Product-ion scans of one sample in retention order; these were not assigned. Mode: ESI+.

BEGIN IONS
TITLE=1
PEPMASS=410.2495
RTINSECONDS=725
95.087 17
161.098 10
187.112 10
189.087 18
191.074 23
203.061 16
205.086 86
206.090 16
217.091 11
227.143 35
229.127 11
231.108 13
241.130 20
241.162 30
245.118 10
269.192 13
297.185 100
298.193 26
315.197 27
316.203 10
357.206 39
375.221 17
END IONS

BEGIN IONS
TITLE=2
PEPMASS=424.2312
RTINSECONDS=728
95.086 98
96.088 8
161.094 11
171.081 15
205.086 100
206.091 11
215.071 32
225.126 11
229.088 8
229.121 8
231.101 23
239.105 28
243.105 10
245.122 8
257.117 70
258.118 28
271.134 15
295.170 8
299.129 48
300.134 11
313.187 14
355.189 9
END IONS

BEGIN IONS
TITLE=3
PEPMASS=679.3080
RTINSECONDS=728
215.076 8
227.140 13
229.086 8
243.099 7
253.126 14
254.131 5
271.134 100
272.137 19
289.140 11
313.144 29
314.145 8
331.153 50
332.159 15
349.173 8
523.245 8
541.258 17
542.261 8
583.268 7
583.338 5
601.282 33
602.279 19
643.286 6
END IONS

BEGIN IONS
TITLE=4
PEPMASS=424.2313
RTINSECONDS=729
95.086 100
96.089 8
161.096 11
171.081 14
185.096 10
187.076 8
205.088 83
206.089 17
213.127 8
215.071 37
231.104 13
239.107 22
243.103 10
245.120 7
253.123 8
257.117 71
258.124 14
271.131 17
295.169 16
299.126 38
300.137 12
313.182 12
END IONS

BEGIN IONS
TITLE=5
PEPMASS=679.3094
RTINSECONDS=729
187.074 4
215.070 10
227.140 10
229.087 6
243.105 5
253.124 14
271.132 100
272.138 11
289.145 11
313.145 23
314.146 5
331.154 52
332.160 8
349.163 8
523.254 7
541.256 14
542.257 4
559.268 3
583.265 5
601.283 28
602.286 15
603.284 4
END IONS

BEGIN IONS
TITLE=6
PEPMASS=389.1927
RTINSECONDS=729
81.069 11
159.079 11
161.095 23
171.082 11
185.096 20
187.079 14
187.110 13
199.110 12
205.086 63
215.072 11
215.144 14
225.130 14
227.108 14
227.138 14
229.122 34
243.104 29
253.121 25
271.134 100
272.135 16
311.165 26
313.146 16
371.184 12
END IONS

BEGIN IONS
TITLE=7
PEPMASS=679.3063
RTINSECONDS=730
215.072 9
227.143 13
229.084 9
243.101 4
243.129 4
253.124 16
271.133 100
272.137 18
289.145 12
313.146 33
314.145 9
331.153 61
332.157 13
349.166 6
523.243 8
524.257 6
541.255 16
541.330 6
542.259 8
583.266 5
601.277 48
602.278 17
END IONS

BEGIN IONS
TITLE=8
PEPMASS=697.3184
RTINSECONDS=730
215.070 4
227.143 4
229.092 2
271.134 85
272.136 17
273.133 2
289.144 19
290.146 6
331.155 100
332.159 18
333.152 3
349.166 27
350.172 4
END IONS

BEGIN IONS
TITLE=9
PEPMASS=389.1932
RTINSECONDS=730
161.095 28
171.080 18
185.096 19
187.073 16
187.110 21
205.087 71
213.125 10
215.146 12
225.128 24
227.106 13
227.142 14
229.119 48
243.101 29
245.116 11
253.124 30
271.133 100
272.139 18
293.156 13
311.164 27
313.142 17
329.178 11
371.187 14
END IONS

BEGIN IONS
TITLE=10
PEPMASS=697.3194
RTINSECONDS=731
215.073 4
227.144 5
229.083 2
271.134 80
272.136 15
273.133 2
289.143 20
290.152 3
313.147 3
331.155 100
332.161 20
333.166 3
349.165 26
350.167 6
END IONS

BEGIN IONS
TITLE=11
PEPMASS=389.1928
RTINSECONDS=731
161.098 13
171.083 13
185.096 13
187.075 14
187.111 14
205.086 59
211.078 9
215.073 11
215.144 10
225.129 11
227.109 10
227.140 11
229.090 14
229.121 21
243.103 20
253.123 30
271.133 100
272.133 17
293.152 10
311.164 21
313.146 14
329.177 11
END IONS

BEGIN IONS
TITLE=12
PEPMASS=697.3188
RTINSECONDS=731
215.071 5
227.142 5
229.087 3
271.133 88
272.139 10
289.145 23
290.151 5
313.138 3
331.155 100
332.157 23
333.159 3
349.165 28
350.171 6
351.166 3
END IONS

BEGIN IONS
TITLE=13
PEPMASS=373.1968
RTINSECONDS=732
157.067 4
171.082 25
185.102 5
195.118 5
213.125 8
215.073 10
227.105 4
229.122 4
239.106 73
240.109 11
241.139 4
243.100 3
255.140 4
257.119 100
258.122 16
295.171 7
295.231 4
299.130 46
300.132 8
312.181 3
355.194 4
371.190 5
END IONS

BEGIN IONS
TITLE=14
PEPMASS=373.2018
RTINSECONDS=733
171.081 18
185.096 4
189.088 4
195.122 5
213.127 5
215.073 6
225.094 5
227.104 6
229.080 7
229.121 4
237.121 5
239.107 70
240.110 20
243.098 5
255.137 5
257.117 100
258.121 24
267.169 5
295.165 14
299.129 41
300.134 10
313.184 5
END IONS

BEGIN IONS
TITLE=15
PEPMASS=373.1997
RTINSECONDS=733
157.064 6
171.081 20
185.096 8
211.073 5
213.124 9
215.075 8
225.092 5
225.124 6
227.108 5
229.086 9
229.121 8
239.107 79
240.111 13
255.141 7
257.118 100
258.123 18
267.175 9
295.168 12
299.130 50
300.132 8
311.159 5
313.180 10
END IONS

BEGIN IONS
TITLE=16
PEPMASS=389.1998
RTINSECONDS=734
159.080 16
161.095 30
171.084 14
185.095 20
187.076 16
187.109 15
203.071 13
205.086 63
213.126 12
215.074 10
225.126 20
227.109 14
227.143 18
229.094 18
229.122 29
243.102 35
253.122 34
271.133 100
272.134 16
311.163 20
313.151 11
371.183 18
END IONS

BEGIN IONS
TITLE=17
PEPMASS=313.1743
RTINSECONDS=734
95.086 6
157.065 4
161.094 4
168.007 6
171.080 7
185.093 3
187.074 4
187.112 2
193.093 2
199.114 4
203.072 3
205.085 5
213.083 3
215.071 12
227.108 3
229.081 2
231.102 3
243.103 7
253.115 3
300.062 100
301.068 7
END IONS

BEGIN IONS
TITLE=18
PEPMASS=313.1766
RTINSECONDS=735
95.087 3
109.101 2
133.102 2
157.069 2
159.116 4
161.098 3
168.010 4
171.080 5
187.076 2
199.110 8
200.115 3
205.089 5
215.069 7
217.083 2
231.096 4
239.113 4
243.100 8
257.113 2
295.165 3
300.063 100
301.067 5
313.177 12
END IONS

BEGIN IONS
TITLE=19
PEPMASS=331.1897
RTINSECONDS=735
157.066 7
159.081 10
171.085 10
173.094 7
185.098 17
187.074 6
198.103 6
199.111 17
201.053 6
215.073 15
219.101 9
225.090 6
225.120 7
227.107 7
229.091 11
231.102 9
243.102 100
244.106 16
257.117 8
271.131 9
313.180 66
314.181 19
END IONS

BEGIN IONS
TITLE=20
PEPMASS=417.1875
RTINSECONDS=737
85.029 21
97.066 12
205.087 13
211.113 30
213.129 34
239.105 26
253.156 47
255.139 100
256.137 16
257.118 21
269.151 16
279.140 26
281.116 31
297.150 64
298.153 16
299.129 26
315.161 33
321.156 12
339.160 35
340.167 15
357.171 40
358.174 11
END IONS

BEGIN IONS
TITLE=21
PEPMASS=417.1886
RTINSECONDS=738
85.028 12
97.065 18
171.083 12
211.110 42
213.126 36
214.134 12
237.129 20
239.107 27
253.164 42
255.144 85
256.143 16
257.120 40
269.157 17
279.129 17
281.118 25
297.152 100
298.151 24
299.126 33
315.159 31
316.161 16
339.162 36
357.170 38
END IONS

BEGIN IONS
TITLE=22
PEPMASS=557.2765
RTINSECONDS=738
97.029 5
183.076 6
187.074 10
189.090 6
205.082 9
215.107 16
225.146 5
227.147 16
229.120 7
241.117 13
243.135 8
255.166 10
255.209 5
269.191 5
297.185 100
298.189 20
315.198 11
357.207 33
359.230 6
375.220 24
376.221 5
387.199 5
END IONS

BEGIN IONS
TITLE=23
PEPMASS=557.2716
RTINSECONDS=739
83.060 7
187.074 18
199.099 6
205.078 7
213.139 7
215.107 10
225.127 6
227.141 18
229.125 9
241.118 20
242.133 8
242.164 6
243.146 8
253.159 6
255.172 23
269.187 14
297.188 100
298.187 20
357.201 56
358.223 14
375.222 26
376.220 10
END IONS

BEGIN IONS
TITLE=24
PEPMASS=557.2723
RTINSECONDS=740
183.063 6
187.077 17
201.095 6
205.092 9
213.154 7
215.111 9
227.145 21
229.122 13
241.124 14
242.126 8
243.131 6
255.175 14
256.160 6
270.194 6
279.171 8
297.185 100
298.183 22
315.191 14
357.206 46
358.216 10
375.214 32
376.224 12
END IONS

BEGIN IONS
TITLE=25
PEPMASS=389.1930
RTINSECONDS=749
81.070 53
161.099 21
171.078 16
175.073 15
185.095 22
189.091 100
199.076 13
199.110 26
201.091 15
203.105 23
213.097 13
215.101 16
227.108 18
243.102 12
255.171 25
257.119 14
265.162 19
271.131 18
283.171 24
311.164 19
313.180 46
331.192 13
END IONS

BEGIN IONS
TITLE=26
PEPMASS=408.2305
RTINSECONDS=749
69.069 10
161.099 12
185.094 9
189.092 32
190.099 9
213.126 10
217.082 13
241.126 11
243.101 30
244.110 9
258.123 10
269.185 9
271.141 13
295.169 22
313.180 100
314.184 28
331.191 39
355.194 11
373.201 45
374.204 18
391.210 38
392.212 10
END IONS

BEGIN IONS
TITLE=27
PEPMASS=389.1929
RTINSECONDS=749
79.054 16
81.070 69
95.086 23
161.096 42
171.082 23
185.097 21
189.091 100
190.093 15
199.082 15
199.114 21
213.089 16
213.127 23
227.108 21
229.121 12
243.101 13
255.175 24
265.163 19
271.135 13
283.167 26
311.162 20
313.178 28
373.211 14
END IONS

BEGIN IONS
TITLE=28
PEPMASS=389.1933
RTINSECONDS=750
81.071 75
95.085 18
161.098 35
171.081 13
175.107 11
185.098 15
189.091 100
190.095 14
199.110 17
201.093 13
203.106 12
213.127 11
215.108 12
227.107 21
229.119 11
243.106 11
255.168 24
265.161 17
283.169 18
311.164 22
313.178 11
331.183 11
END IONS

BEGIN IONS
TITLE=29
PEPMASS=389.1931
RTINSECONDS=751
81.069 87
95.085 16
159.083 11
161.094 33
171.085 12
175.079 11
185.096 14
189.093 100
190.095 22
199.108 13
200.110 11
203.111 18
213.119 14
227.105 26
229.122 14
243.100 11
255.170 18
257.115 16
265.161 31
283.165 22
293.152 12
311.166 24
END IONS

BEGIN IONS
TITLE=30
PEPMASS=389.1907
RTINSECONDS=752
79.053 18
81.070 82
95.083 15
109.101 13
161.098 33
171.079 18
173.097 20
185.097 22
189.092 100
190.097 20
199.111 28
203.102 21
213.129 19
227.109 22
239.104 19
243.103 17
253.122 13
255.168 23
257.116 21
265.156 22
283.167 28
311.164 16
END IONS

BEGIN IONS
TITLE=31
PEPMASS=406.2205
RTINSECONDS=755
205.086 16
211.108 19
225.129 25
239.148 13
243.103 68
244.106 23
251.148 12
255.116 10
265.156 10
267.175 78
268.181 12
269.116 10
283.133 12
285.185 23
293.156 14
311.166 76
312.167 20
329.174 28
371.185 100
372.194 15
389.197 64
390.200 27
END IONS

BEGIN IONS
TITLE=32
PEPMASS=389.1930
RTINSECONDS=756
183.082 12
197.098 15
211.111 24
225.130 40
227.110 14
239.112 16
239.136 16
243.101 73
251.139 17
253.130 12
255.105 19
257.118 16
267.176 81
268.182 20
283.165 19
285.182 14
293.154 29
311.165 100
312.166 23
329.173 26
371.188 20
389.198 17
END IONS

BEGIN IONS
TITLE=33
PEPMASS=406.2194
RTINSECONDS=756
199.113 11
211.113 24
212.116 17
225.124 19
239.137 13
243.099 68
244.113 13
265.160 10
267.173 100
268.182 17
283.165 12
285.184 30
293.155 30
294.158 15
311.167 92
312.169 28
329.172 20
330.184 10
371.184 80
372.193 28
389.201 56
390.197 26
END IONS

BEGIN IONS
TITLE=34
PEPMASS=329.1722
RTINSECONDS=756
81.069 5
98.984 4
171.092 6
184.081 5
187.071 5
197.097 4
197.134 4
199.113 8
205.090 5
209.126 4
211.078 4
225.108 6
226.130 9
243.102 100
244.102 17
255.115 4
267.172 6
268.178 4
293.153 4
311.167 31
312.170 9
312.222 5
END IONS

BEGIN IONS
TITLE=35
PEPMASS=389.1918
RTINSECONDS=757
211.113 27
213.125 12
225.127 29
227.103 16
239.108 13
239.146 11
243.103 75
244.108 13
251.142 14
255.100 15
257.121 15
265.158 20
267.176 84
268.175 24
283.168 12
285.186 15
293.154 35
311.164 100
312.164 20
329.175 29
371.178 14
389.196 17
END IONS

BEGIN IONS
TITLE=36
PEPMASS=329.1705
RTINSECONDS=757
98.984 4
145.065 4
158.074 4
171.078 6
197.103 3
199.114 11
211.116 5
213.108 6
223.126 4
225.095 6
226.129 4
227.104 3
239.114 3
241.097 5
243.102 100
244.107 13
255.099 4
267.191 5
293.157 7
311.165 20
311.246 4
312.174 7
END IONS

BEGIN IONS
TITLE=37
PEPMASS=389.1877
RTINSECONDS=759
81.069 20
185.092 15
187.074 15
197.101 16
211.113 33
223.114 15
225.125 28
227.107 16
243.105 79
244.106 19
255.104 17
257.121 18
265.155 16
267.176 87
269.114 22
285.186 16
293.153 39
294.155 22
311.167 100
312.179 21
329.173 20
371.180 23
END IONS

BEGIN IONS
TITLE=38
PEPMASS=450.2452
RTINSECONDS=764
95.087 100
96.088 10
161.095 20
187.077 4
203.068 6
205.088 60
206.089 7
215.069 10
229.084 5
231.108 5
247.100 31
248.123 6
257.114 14
259.098 6
295.167 17
299.131 14
313.188 21
314.180 4
337.185 4
341.143 5
355.190 11
373.214 4
END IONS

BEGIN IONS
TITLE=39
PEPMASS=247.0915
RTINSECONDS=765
107.052 12
117.075 5
119.048 6
128.063 9
132.059 5
133.064 26
133.100 12
141.065 6
143.089 9
146.078 9
147.077 5
159.080 7
161.097 100
162.100 7
171.093 5
177.053 5
185.006 6
187.076 61
188.079 11
205.088 23
206.089 6
END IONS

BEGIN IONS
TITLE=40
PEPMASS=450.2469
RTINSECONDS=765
67.054 7
95.086 100
96.091 9
161.098 10
187.092 7
203.102 7
205.087 57
206.094 5
213.119 4
215.068 6
245.114 7
247.098 41
248.098 12
257.117 7
269.193 6
295.170 12
296.166 4
299.125 13
313.178 13
337.182 7
341.138 4
355.194 8
END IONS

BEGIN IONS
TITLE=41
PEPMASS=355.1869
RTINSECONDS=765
67.056 7
69.070 3
95.086 51
96.088 5
109.101 3
159.082 3
161.096 31
162.100 5
171.082 8
187.077 15
191.073 4
205.087 100
206.090 16
215.071 16
217.086 3
231.100 4
239.107 5
245.115 7
247.098 9
257.120 5
259.098 3
295.171 6
END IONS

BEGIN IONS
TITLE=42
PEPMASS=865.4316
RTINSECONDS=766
95.086 68
96.089 4
205.085 4
247.097 49
248.100 8
269.184 3
287.131 4
295.168 10
299.129 10
313.180 13
314.189 4
355.192 100
356.194 19
357.201 4
373.202 3
397.203 4
415.216 8
509.288 5
691.365 4
751.372 4
769.397 3
770.404 4
END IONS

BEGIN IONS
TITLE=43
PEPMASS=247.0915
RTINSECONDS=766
91.053 6
107.047 14
119.086 5
121.064 5
128.064 3
131.088 5
132.055 4
133.065 13
133.095 7
134.070 5
143.087 9
146.072 11
151.036 6
159.076 12
160.081 4
161.096 100
162.099 21
171.100 5
187.076 62
188.079 5
205.087 36
205.138 3
END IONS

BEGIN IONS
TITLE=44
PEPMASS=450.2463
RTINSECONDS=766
67.056 3
95.086 100
96.091 8
109.101 5
161.096 14
187.080 3
203.102 4
205.087 64
206.089 7
213.131 4
215.067 6
231.107 3
245.113 5
247.097 37
248.099 6
257.118 6
269.191 4
295.169 11
299.125 9
313.178 13
337.177 4
341.136 6
END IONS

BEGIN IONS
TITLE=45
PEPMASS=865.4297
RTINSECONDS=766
95.086 75
96.088 4
205.085 3
247.096 56
248.099 7
269.185 4
287.127 4
295.168 9
299.126 9
311.199 2
313.178 18
314.184 4
355.190 100
356.194 28
373.195 3
397.200 4
415.216 6
509.292 3
691.368 2
751.388 4
752.390 2
769.403 5
END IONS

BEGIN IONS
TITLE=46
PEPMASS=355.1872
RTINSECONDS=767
67.054 5
69.068 3
95.086 45
96.088 4
161.097 40
162.100 5
171.081 6
187.076 15
191.071 2
205.086 100
206.089 15
211.109 2
215.072 15
216.074 2
217.086 5
231.100 3
239.110 3
245.118 4
247.099 9
257.116 4
295.171 6
313.178 3
END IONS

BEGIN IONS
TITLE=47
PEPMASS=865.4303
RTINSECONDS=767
95.086 62
96.090 5
247.098 45
248.100 7
269.189 2
273.113 3
287.129 5
295.170 8
299.131 7
313.178 15
314.185 2
355.191 100
356.196 21
357.195 2
397.202 5
415.211 7
416.219 3
509.288 3
691.367 3
751.381 3
752.391 2
769.386 4
END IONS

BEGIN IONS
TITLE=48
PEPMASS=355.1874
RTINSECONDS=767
67.055 5
69.070 3
95.086 52
96.088 3
109.100 3
161.096 36
162.100 4
171.081 8
187.076 15
191.070 4
205.087 100
206.089 14
215.070 14
217.086 3
239.104 4
243.102 2
245.119 5
247.098 9
248.097 2
257.117 5
259.100 3
295.171 7
END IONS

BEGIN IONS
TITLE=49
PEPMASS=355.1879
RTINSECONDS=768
67.055 6
69.070 4
95.086 46
96.090 5
161.097 36
162.102 4
171.083 6
187.074 15
191.067 3
205.086 100
206.090 12
215.071 19
216.074 3
217.086 3
229.084 2
231.100 4
239.108 3
243.102 3
245.116 5
247.097 9
257.120 5
295.172 6
END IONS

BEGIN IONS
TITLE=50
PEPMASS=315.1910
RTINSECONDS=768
109.102 15
147.048 12
159.083 9
161.097 37
171.081 14
172.081 8
175.109 12
185.099 17
187.076 15
187.118 8
189.091 100
190.092 9
199.075 8
205.085 12
213.130 10
215.071 28
216.072 11
227.147 10
231.102 9
241.117 9
300.063 8
315.193 30
END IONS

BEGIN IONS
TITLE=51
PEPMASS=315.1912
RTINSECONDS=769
69.068 10
95.087 9
145.067 13
147.042 12
147.083 10
159.080 22
161.098 44
171.082 25
175.116 15
185.093 11
187.077 9
189.091 100
190.095 18
191.074 10
199.115 8
205.088 20
213.127 11
215.069 32
216.076 15
227.139 8
297.186 8
315.193 33
END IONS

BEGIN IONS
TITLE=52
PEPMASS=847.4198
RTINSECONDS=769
95.086 100
205.092 7
247.098 81
248.101 9
295.171 14
299.129 24
313.181 26
314.185 8
355.191 90
356.204 15
415.206 14
433.216 6
509.293 9
673.348 6
691.362 9
709.356 7
733.378 7
751.409 10
752.379 6
769.384 14
770.398 10
811.412 8
END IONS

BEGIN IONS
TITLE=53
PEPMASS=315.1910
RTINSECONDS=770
83.087 8
133.067 8
147.041 13
159.087 7
161.096 29
171.083 9
175.115 16
185.096 16
187.073 17
187.114 12
189.091 100
190.094 14
191.069 8
199.107 8
205.083 18
213.128 15
215.070 35
216.076 7
227.134 11
231.103 8
297.177 11
315.193 32
END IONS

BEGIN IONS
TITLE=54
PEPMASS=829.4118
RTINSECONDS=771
95.085 100
205.085 9
247.097 68
248.098 15
287.130 6
295.169 9
299.126 9
313.177 20
355.188 46
356.192 12
397.205 7
398.238 18
415.216 9
505.288 6
509.284 14
510.285 7
673.365 8
751.383 11
752.399 9
769.398 11
770.407 7
829.420 6
END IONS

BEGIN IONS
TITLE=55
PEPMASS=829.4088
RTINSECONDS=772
95.086 100
96.089 8
205.087 8
247.096 83
248.100 7
287.129 7
295.165 12
299.128 13
313.179 26
314.185 7
355.192 42
356.193 9
397.199 8
398.245 12
415.218 12
509.293 21
510.290 5
751.371 11
752.403 8
769.394 18
769.475 10
770.403 6
END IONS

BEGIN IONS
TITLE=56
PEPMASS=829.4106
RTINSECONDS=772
95.086 100
96.090 10
205.087 7
247.098 69
248.097 9
287.131 7
295.169 9
299.128 10
313.180 21
355.190 52
356.196 16
397.200 7
398.236 11
415.210 13
505.295 7
509.286 16
510.290 6
691.361 6
751.387 7
752.395 6
769.398 8
770.390 7
END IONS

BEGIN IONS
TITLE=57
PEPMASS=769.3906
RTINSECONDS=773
95.085 6
175.152 7
189.165 4
205.096 7
247.096 13
376.259 100
377.263 28
378.257 6
389.250 5
393.284 50
394.289 13
395.283 4
431.260 5
449.265 5
505.303 6
523.314 6
631.353 4
691.374 5
692.378 4
751.329 4
751.395 5
769.397 6
END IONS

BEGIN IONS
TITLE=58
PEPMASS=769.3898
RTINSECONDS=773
95.086 4
175.147 6
203.071 3
205.086 9
247.096 13
376.259 100
377.257 30
393.285 55
394.287 18
445.263 3
449.267 7
505.298 8
506.291 4
509.290 8
523.297 4
523.362 4
673.397 5
674.346 5
691.359 4
709.366 4
751.430 4
769.392 12
END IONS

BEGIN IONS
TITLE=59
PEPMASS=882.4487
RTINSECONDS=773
95.086 11
247.095 7
313.180 4
355.191 100
356.191 24
357.195 3
415.209 11
416.207 3
432.244 3
433.234 2
450.252 34
451.257 7
452.255 4
END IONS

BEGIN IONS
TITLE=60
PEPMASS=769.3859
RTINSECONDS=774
175.150 5
189.163 6
205.087 7
247.092 26
248.096 9
376.259 100
377.259 26
393.289 56
394.285 13
395.292 5
431.259 5
449.265 15
505.290 8
509.287 7
523.292 8
523.352 5
631.326 5
673.339 6
691.351 6
692.378 5
709.379 5
751.371 10
END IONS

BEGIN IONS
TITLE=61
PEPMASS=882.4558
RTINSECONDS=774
95.086 10
96.090 3
247.099 7
295.162 2
299.124 2
313.193 2
355.190 100
355.351 2
356.194 27
357.196 3
415.214 14
416.218 3
432.248 7
450.250 40
451.254 12
452.267 2
END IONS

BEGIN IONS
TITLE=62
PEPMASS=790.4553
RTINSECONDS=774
95.085 5
247.097 5
375.217 27
376.260 100
377.265 16
394.267 3
END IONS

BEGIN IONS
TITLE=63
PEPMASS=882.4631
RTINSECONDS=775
95.085 13
247.095 9
295.162 4
299.127 3
313.180 4
355.190 100
356.193 24
357.193 3
415.213 11
416.218 2
431.286 2
432.245 5
450.251 38
451.257 11
END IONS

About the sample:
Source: Eremophila glabra
Acquired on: micrOTOF-Q II
Study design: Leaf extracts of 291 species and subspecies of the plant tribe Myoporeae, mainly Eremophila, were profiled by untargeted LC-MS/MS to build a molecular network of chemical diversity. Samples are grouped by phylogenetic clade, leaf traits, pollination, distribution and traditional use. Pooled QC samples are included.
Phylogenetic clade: h14
Setting: eremean
Material: leaf extract
Data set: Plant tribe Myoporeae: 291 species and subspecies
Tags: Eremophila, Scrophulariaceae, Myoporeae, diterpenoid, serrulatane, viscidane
